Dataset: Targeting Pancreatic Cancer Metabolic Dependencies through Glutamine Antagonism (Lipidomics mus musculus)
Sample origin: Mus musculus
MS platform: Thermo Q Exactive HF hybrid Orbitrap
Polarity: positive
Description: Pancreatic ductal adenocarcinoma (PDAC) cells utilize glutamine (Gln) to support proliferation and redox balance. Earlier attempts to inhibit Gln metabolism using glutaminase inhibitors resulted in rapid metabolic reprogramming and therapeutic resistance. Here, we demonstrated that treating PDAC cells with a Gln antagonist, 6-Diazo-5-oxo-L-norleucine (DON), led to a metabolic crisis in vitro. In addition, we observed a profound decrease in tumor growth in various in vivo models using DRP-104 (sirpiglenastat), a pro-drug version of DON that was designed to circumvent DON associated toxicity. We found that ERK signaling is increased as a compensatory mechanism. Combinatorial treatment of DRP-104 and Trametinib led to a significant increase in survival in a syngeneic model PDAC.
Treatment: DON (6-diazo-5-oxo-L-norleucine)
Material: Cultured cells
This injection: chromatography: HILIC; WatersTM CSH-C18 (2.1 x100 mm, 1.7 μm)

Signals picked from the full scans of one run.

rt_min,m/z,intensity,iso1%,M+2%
11.71,698.5122,5.7e4,46,-
11.73,906.6064,3.3e4,55,13
11.73,911.5620,1.9e4,49,-
11.73,847.5693,1.5e4,55,-
11.73,746.5601,1.5e4,-,-
11.78,760.6285,1.4e5,47,14
11.78,845.6067,2.3e4,47,-
11.80,737.6401,2.7e4,-,-
11.80,702.5440,2.3e4,45,-
11.80,614.5870,1.6e4,55,-
11.82,804.5896,2.2e4,61,-
11.84,725.5305,1.5e4,-,-
11.86,712.5253,5.8e4,51,-
11.86,700.5250,2.9e4,39,-
11.89,881.5938,2.3e4,-,-
11.91,729.5911,7.6e4,47,-
11.91,873.5836,3.5e4,61,-
11.91,885.5453,2.9e4,54,-
11.91,751.5720,2.7e4,-,-
11.91,890.6110,1.8e4,55,-
11.91,895.5666,1.8e4,68,-
11.91,907.5269,1.5e4,-,-
11.93,597.9359,9.5e4,-,-
11.93,770.5685,6.4e4,52,11
11.93,555.8892,6.0e4,-,-
11.93,788.5582,5.5e4,57,-
11.93,731.5538,2.5e4,-,-
11.93,732.2038,2.3e4,50,-
11.93,959.4632,2.1e4,51,-
11.93,792.5516,1.5e4,-,-
11.93,426.2174,1.4e4,-,-
11.93,752.5581,1.4e4,-,-
11.93,810.6209,1.3e4,-,-
11.95,770.5085,1.4e5,48,13
11.95,830.5210,4.9e4,-,-
11.95,880.5908,4.8e4,-,-
11.95,661.5280,2.2e4,-,-
11.95,918.5415,1.9e4,64,-
11.95,894.4967,1.4e4,-,-
11.95,432.2799,1.4e4,-,-
